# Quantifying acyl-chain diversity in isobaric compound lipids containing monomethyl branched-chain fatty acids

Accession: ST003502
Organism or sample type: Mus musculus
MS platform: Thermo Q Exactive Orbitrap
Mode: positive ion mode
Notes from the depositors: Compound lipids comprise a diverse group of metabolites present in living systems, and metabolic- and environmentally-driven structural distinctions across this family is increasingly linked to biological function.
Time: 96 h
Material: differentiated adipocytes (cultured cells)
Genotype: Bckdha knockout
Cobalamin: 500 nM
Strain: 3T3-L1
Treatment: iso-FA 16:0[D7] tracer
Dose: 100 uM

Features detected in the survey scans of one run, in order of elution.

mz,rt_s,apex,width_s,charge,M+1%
1710.474,1525,1.5e6,4,-,-
1684.460,1526,2.6e6,4,1,99
888.798,1527,2.9e6,9,-,-
869.698,1527,2.4e6,8,1,74
535.508,1527,1.1e6,8,-,-
889.799,1528,3.3e6,8,-,-
831.744,1528,2.2e6,9,-,-
1679.506,1528,1.7e6,3,1,124
212.191,1528,1.7e6,8,-,-
212.442,1528,9.4e5,8,-,-
950.814,1528,7.2e5,4,-,-
832.746,1529,2.3e6,6,1,56
1686.465,1529,2.3e6,5,-,-
1653.490,1531,2.7e6,7,1,111
553.509,1531,2.5e6,8,-,-
205.687,1531,1.9e6,8,-,-
313.273,1531,1.6e6,8,-,-
205.938,1531,9.8e5,8,-,-
794.723,1533,3.6e6,3,-,-
847.755,1533,3.5e6,4,-,-
818.722,1533,3.5e6,7,1,54
805.726,1533,2.2e6,8,1,82
792.707,1533,2.1e6,3,1,57
836.838,1533,1.6e6,6,-,-
830.718,1533,1.2e6,8,-,-
1661.450,1533,9.5e5,6,-,-
237.221,1533,6.3e5,8,-,-
889.834,1534,1.4e6,8,-,-
601.518,1534,7.9e5,5,-,-
888.871,1535,1.4e6,7,-,-
663.453,1535,1.1e6,14,-,-
1601.459,1536,1.8e6,8,1,85
448.349,1536,5.1e5,21,-,-
843.683,1536,3.5e6,11,1,61
1606.414,1536,2.4e6,4,1,110
881.747,1536,7.7e5,6,-,-
1580.399,1536,7.0e5,4,-,-
1686.469,1538,4.3e5,6,-,-
898.784,1539,3.6e6,7,-,-
931.845,1539,3.4e6,7,-,-
913.891,1539,2.5e6,8,-,-
959.880,1539,1.1e6,17,1,37
861.772,1539,9.5e5,8,-,-
925.890,1539,9.5e5,4,-,-
939.905,1539,7.2e5,8,-,-
817.669,1539,7.2e5,7,1,54
897.857,1539,6.9e5,9,1,71
634.452,1539,4.8e5,10,-,-
794.722,1540,3.7e6,3,-,-
547.471,1540,3.0e6,11,1,42
836.840,1540,2.9e6,3,1,55
818.723,1540,2.9e6,3,-,-
803.781,1540,1.9e6,5,1,61
801.766,1540,1.8e6,3,-,-
792.707,1540,1.7e6,3,-,-
521.456,1540,1.6e6,9,1,38
835.757,1540,1.0e6,4,-,-
872.770,1540,7.6e5,8,-,-
570.546,1540,7.5e5,8,1,45
917.835,1540,6.9e5,4,-,-
495.476,1540,2.9e5,5,-,-
927.907,1541,1.5e6,7,1,59
900.878,1541,1.2e6,8,-,-
1655.580,1541,5.2e5,3,1,89
1646.438,1541,2.9e5,4,1,131
929.994,1541,2.4e6,7,1,68
887.946,1541,2.2e6,7,1,45
842.806,1541,1.7e6,9,-,-
859.916,1541,6.8e5,7,1,51
871.703,1541,3.7e5,6,-,-
941.909,1541,3.5e5,7,-,-
912.877,1541,3.5e5,4,-,-
901.963,1542,2.7e6,8,1,53
914.892,1542,2.3e6,9,1,54
778.727,1542,1.6e6,8,1,71
871.915,1542,1.6e6,8,1,87
591.534,1542,5.2e5,6,1,44
240.268,1542,4.5e5,9,-,-
643.671,1542,3.4e5,6,-,-
914.971,1542,3.0e5,4,-,-
394.292,1542,2.9e5,6,-,-
850.854,1543,3.6e6,7,1,49
813.803,1543,3.2e6,8,1,59
912.799,1543,1.5e6,9,1,71
885.860,1543,1.1e6,8,1,63
887.875,1544,1.5e6,7,-,-
544.531,1544,1.1e6,8,1,41
887.818,1544,1.1e6,6,-,-
857.698,1544,7.3e5,5,1,63
1669.595,1544,4.0e5,7,1,92
937.889,1544,3.0e5,5,-,-
1661.459,1544,2.9e5,5,-,-
542.552,1545,3.1e6,7,1,37
886.783,1545,2.1e6,6,-,-
893.756,1545,1.4e6,6,1,63
873.860,1545,1.1e6,8,1,68
816.790,1545,1.1e6,7,-,-
901.891,1545,1.0e6,6,1,72
565.519,1545,1.0e6,8,1,46
887.744,1545,8.4e5,4,1,54
951.905,1545,2.9e5,5,-,-
812.761,1546,3.0e6,7,-,-
436.341,1546,3.0e6,22,1,31
787.787,1546,1.6e6,9,1,59
413.265,1546,1.3e6,11,1,25
896.845,1546,7.9e5,13,-,-
815.709,1546,6.9e5,7,1,62
865.761,1546,4.6e5,4,-,-
866.764,1546,4.5e5,3,-,-
611.539,1546,4.3e5,8,-,-
972.891,1546,3.7e5,7,-,-
950.816,1547,2.2e6,8,1,62
450.357,1547,1.7e6,23,1,34
480.395,1547,5.8e5,27,-,-
509.492,1547,3.4e5,5,-,-
831.763,1547,3.3e5,14,-,-
420.318,1547,3.1e5,10,-,-
856.775,1548,1.4e6,9,1,55
864.942,1548,1.3e6,8,1,68
516.536,1548,9.8e5,9,1,36
589.518,1548,6.7e5,7,1,58
1714.578,1548,6.2e5,4,1,131
770.761,1548,3.7e5,8,-,-
561.523,1549,2.2e6,9,1,41
885.802,1549,2.2e6,8,1,55
1716.675,1549,1.9e6,4,1,95
946.879,1549,1.4e6,9,1,60
931.770,1549,9.0e5,9,1,52
919.927,1549,4.4e5,8,-,-
947.959,1549,3.9e5,7,-,-
815.748,1549,3.5e5,5,-,-
878.886,1550,2.0e6,8,-,-
905.906,1550,9.6e5,6,-,-
551.612,1550,5.4e5,9,1,52
904.902,1550,5.1e5,7,-,-
1711.714,1550,4.7e5,3,-,-
889.880,1550,3.7e5,13,-,-
761.772,1550,3.5e5,6,1,70
1713.717,1550,3.4e5,3,-,-
488.505,1550,2.9e5,6,-,-
896.879,1551,3.0e6,7,1,64
862.855,1551,8.2e5,9,-,-
883.717,1551,6.2e5,9,1,73
933.940,1551,5.0e5,8,-,-
216.217,1551,3.7e5,8,-,-
842.727,1552,2.9e6,8,-,-
1688.565,1552,7.7e5,8,1,131
593.621,1552,3.8e5,5,-,-
846.753,1553,3.0e6,4,-,-
563.503,1553,2.6e6,18,1,54
828.787,1553,1.7e6,3,-,-
921.867,1553,1.6e6,8,1,31
1690.660,1553,1.5e6,5,1,124
795.726,1553,1.5e6,4,-,-
906.793,1553,7.0e5,9,-,-
764.573,1553,5.0e5,23,-,-
544.567,1553,4.3e5,8,-,-
956.862,1553,4.1e5,19,-,-
905.755,1553,2.0e6,7,1,66
879.890,1553,1.6e6,10,-,-
533.492,1553,1.5e6,7,1,40
857.699,1553,9.2e5,5,-,-
1662.551,1553,8.7e5,6,1,125
1659.680,1553,7.4e5,3,1,92
869.893,1553,6.7e5,6,-,-
564.584,1553,4.1e5,13,-,-
984.893,1553,4.0e5,9,-,-
461.362,1553,2.9e5,20,-,-
859.787,1554,2.4e6,7,1,49
852.872,1554,2.2e6,7,1,66
1664.643,1554,2.2e6,5,1,91
789.732,1554,1.3e6,9,1,60
914.816,1554,1.1e6,27,1,54
843.731,1554,8.9e5,9,-,-
811.718,1554,8.9e5,7,1,64
938.815,1554,5.8e5,6,-,-
970.878,1554,5.6e5,9,1,68
209.713,1554,4.4e5,7,-,-
876.838,1554,4.4e5,8,-,-
934.866,1555,2.2e6,9,1,41
912.801,1555,1.3e6,6,1,65
1637.533,1555,4.1e5,4,-,-
534.451,1555,3.7e5,20,-,-
466.379,1555,3.5e5,22,-,-
957.865,1555,3.4e5,18,-,-
537.487,1556,1.8e6,7,1,38
815.710,1556,1.3e6,6,1,59
1709.627,1556,1.3e6,6,1,109
877.840,1556,5.1e5,4,-,-
792.707,1557,2.7e6,3,1,50
880.831,1557,1.7e6,8,-,-
801.767,1557,1.5e6,5,-,-
547.472,1557,1.3e6,8,-,-
663.453,1557,9.9e5,8,-,-
854.805,1557,6.7e5,9,-,-
844.737,1557,6.3e5,8,-,-
750.557,1557,5.8e5,8,-,-
765.576,1557,3.4e5,8,-,-
623.502,1557,3.0e5,3,-,-
915.850,1558,2.0e6,7,1,68
904.773,1558,1.8e6,6,1,49
880.773,1558,9.1e5,11,1,69
1754.609,1558,8.6e5,5,1,130
896.847,1558,4.5e5,5,-,-
945.867,1558,4.3e5,5,-,-
923.876,1558,4.2e5,11,-,-
1682.522,1558,3.5e5,4,-,-
785.698,1558,3.4e5,3,-,-
507.477,1559,1.4e6,8,1,32
763.718,1559,6.9e5,8,1,43
563.539,1559,3.8e5,5,-,-
818.760,1559,3.4e5,9,-,-
220.960,1559,3.2e5,6,-,-
946.759,1559,3.0e5,4,-,-
1728.592,1559,1.8e6,6,1,112
1683.608,1559,6.0e5,3,-,-
521.457,1559,5.7e5,10,-,-
820.846,1559,5.3e5,3,-,-
502.373,1559,3.0e5,5,-,-
509.492,1560,2.3e6,8,1,39
897.857,1560,2.0e6,10,-,-
898.860,1561,2.3e6,8,-,-
858.901,1561,1.7e6,8,-,-
583.556,1561,4.0e5,7,-,-
1697.625,1562,1.6e6,6,1,122
214.456,1562,9.7e5,9,-,-
612.594,1562,3.4e5,5,-,-
878.758,1563,3.5e6,8,1,49
840.800,1563,1.1e6,12,1,85
861.775,1563,7.7e5,15,-,-
481.461,1563,4.6e5,7,-,-
265.252,1563,4.2e5,8,-,-
952.835,1564,1.7e6,9,1,60
544.568,1564,1.3e6,7,1,31
537.523,1564,6.7e5,3,-,-
1747.562,1564,5.5e5,6,1,143
894.792,1564,5.1e5,4,-,-
214.707,1564,4.7e5,9,-,-
320.317,1564,3.0e5,18,-,-
1676.562,1565,2.9e6,5,1,134
1671.608,1565,1.3e6,5,1,125
944.860,1565,1.1e6,11,1,54
452.321,1565,4.2e5,11,-,-
972.896,1566,3.3e6,9,1,73
986.911,1566,1.7e6,6,1,66
586.578,1566,1.5e6,5,1,40
862.849,1566,9.7e5,13,-,-
930.848,1567,2.9e6,8,1,57
1650.549,1567,2.7e6,5,1,118
929.833,1567,2.1e6,15,-,-
898.895,1567,2.0e6,7,-,-
852.745,1567,2.0e6,5,1,83
958.878,1567,1.8e6,9,1,92
1645.595,1567,1.6e6,4,1,86
553.510,1567,1.4e6,5,-,-
1721.551,1567,1.4e6,5,1,114
839.817,1567,1.2e6,7,-,-
557.537,1567,1.0e6,13,-,-
905.756,1567,7.4e5,3,1,82
207.952,1567,7.0e5,7,-,-
847.835,1567,6.0e5,5,-,-
208.203,1567,4.6e5,5,-,-
1695.535,1569,1.8e6,5,1,116
897.729,1570,2.1e6,7,1,55
917.828,1570,1.2e6,6,-,-
916.831,1570,1.1e6,10,-,-
219.450,1570,3.8e5,9,-,-
1740.520,1571,1.6e6,6,1,91
1691.582,1571,8.5e5,6,-,-
859.771,1571,7.1e5,4,-,-
219.199,1571,6.5e5,8,-,-
908.806,1571,2.8e6,6,1,57
813.802,1571,2.8e6,7,1,63
556.531,1571,1.5e6,14,-,-
1669.518,1571,1.0e6,3,1,79
877.689,1571,8.4e5,5,-,-
1736.568,1571,6.5e5,3,-,-
1709.548,1572,1.4e6,5,1,111
563.539,1572,9.8e5,6,-,-
1714.508,1574,2.7e6,6,1,87
605.547,1574,1.2e6,14,1,53
851.921,1574,9.1e5,3,-,-
212.946,1574,6.9e5,9,-,-
851.856,1575,3.1e6,8,1,48
833.759,1575,1.6e6,6,1,73
313.273,1575,6.6e5,20,-,-
530.515,1575,4.6e5,12,-,-
871.714,1576,3.7e6,9,1,49
1683.536,1576,3.0e6,7,1,120
917.867,1576,1.6e6,6,-,-
851.678,1576,1.5e6,9,-,-
537.523,1576,1.4e6,5,-,-
212.695,1576,1.3e6,9,2,19
887.745,1577,6.5e5,6,-,-
1657.521,1579,2.9e6,5,1,113
580.537,1579,1.1e6,9,-,-
206.191,1579,1.0e6,9,-,-
206.442,1579,4.9e5,8,-,-
891.853,1581,3.3e6,8,-,-
1631.506,1581,3.1e6,6,1,105
855.808,1581,1.8e6,20,-,-
822.863,1581,1.1e6,9,1,64
575.503,1582,2.3e6,12,1,47
898.861,1582,1.5e6,10,-,-
554.512,1582,7.5e5,9,-,-
874.822,1582,7.5e5,6,-,-
858.790,1582,7.0e5,26,-,-
1666.489,1582,3.6e5,6,-,-
1046.933,1582,3.2e5,6,-,-
794.759,1583,1.0e6,8,1,59
551.611,1583,9.5e5,9,-,-
926.815,1583,5.7e5,6,-,-
888.799,1583,4.4e5,9,-,-
941.922,1584,4.9e5,10,-,-
1072.947,1584,4.1e5,10,-,-
523.508,1584,3.9e5,7,-,-
521.493,1584,3.8e5,4,-,-
900.877,1585,3.9e5,9,-,-
870.834,1585,3.1e5,10,-,-
240.268,1586,1.1e6,10,1,22
1676.492,1586,4.4e5,3,1,135
897.723,1586,3.3e5,7,-,-
570.583,1587,2.1e6,10,1,51
948.895,1587,9.6e5,10,1,64
591.534,1587,8.7e5,9,1,44
768.743,1587,4.7e5,6,1,77
933.788,1587,4.0e5,8,-,-
869.755,1588,2.9e6,8,1,58
811.715,1588,9.1e5,6,1,72
846.790,1588,8.1e5,8,1,49
885.731,1588,5.8e5,6,-,-
495.476,1588,5.6e5,8,1,49
896.808,1588,5.0e5,11,-,-
878.886,1588,3.3e5,7,-,-
915.776,1589,8.1e5,8,1,58
893.792,1589,4.3e5,7,1,70
780.743,1589,1.7e6,7,1,47
523.472,1589,1.5e6,10,1,38
929.919,1589,3.9e5,8,1,58
917.868,1589,3.8e5,8,-,-
844.821,1590,3.1e5,5,-,-
829.797,1591,3.5e6,5,1,65
846.753,1591,1.8e6,5,1,63
874.785,1591,1.7e6,5,1,59
818.723,1591,1.6e6,5,1,56
794.722,1591,1.5e6,5,1,59
796.738,1591,1.3e6,5,1,46
565.518,1591,1.3e6,8,1,44
856.815,1591,1.0e6,6,-,-
862.782,1591,9.6e5,4,1,43
792.707,1591,8.9e5,5,1,62
836.841,1591,8.7e5,4,-,-
864.870,1591,8.3e5,7,1,73
914.814,1591,6.3e5,7,1,72
801.767,1591,5.6e5,4,-,-
803.781,1591,4.7e5,7,-,-
915.906,1591,4.7e5,13,-,-
834.752,1591,4.6e5,4,1,71
810.752,1591,4.1e5,3,-,-
902.892,1591,3.3e5,6,-,-
888.875,1591,3.0e5,6,-,-
843.741,1592,2.7e6,7,1,57
798.792,1592,1.9e6,8,1,58
843.846,1592,1.4e6,12,1,43
923.880,1592,7.7e5,9,1,50
899.911,1592,5.5e5,6,-,-
974.909,1592,3.6e5,10,1,81
557.534,1592,3.5e5,9,-,-
820.774,1593,2.4e6,8,1,60
885.896,1593,7.8e5,7,1,75
871.881,1593,5.5e5,8,1,69
611.539,1593,5.1e5,10,1,45
857.866,1593,5.0e5,7,1,69
859.715,1593,4.9e5,6,1,49
814.812,1593,3.8e5,8,-,-
889.762,1594,1.7e6,7,1,61
954.846,1594,1.2e6,11,1,69
895.771,1594,1.2e6,9,1,74
867.777,1594,1.1e6,6,1,72
865.764,1594,6.9e5,3,1,61
918.918,1594,5.1e5,9,1,85
816.759,1594,3.5e5,5,-,-
897.859,1595,2.0e6,8,1,59
589.555,1595,1.2e6,9,1,47
891.898,1595,9.9e5,7,-,-
913.836,1595,7.3e5,8,1,30
976.998,1595,6.8e5,8,1,68
934.950,1595,5.7e5,7,1,59
940.869,1595,3.0e5,6,1,58
920.934,1596,1.1e6,8,1,61
962.982,1596,7.2e5,7,1,67
948.966,1596,5.8e5,8,1,65
789.803,1596,2.6e6,7,1,58
516.536,1596,1.6e6,10,1,41
794.758,1596,6.7e5,6,1,52
772.776,1596,5.8e5,7,1,56
369.351,1596,5.6e5,9,1,32
530.515,1596,3.5e5,9,1,25
714.617,1596,3.1e5,8,1,69
952.831,1597,4.1e5,7,1,61
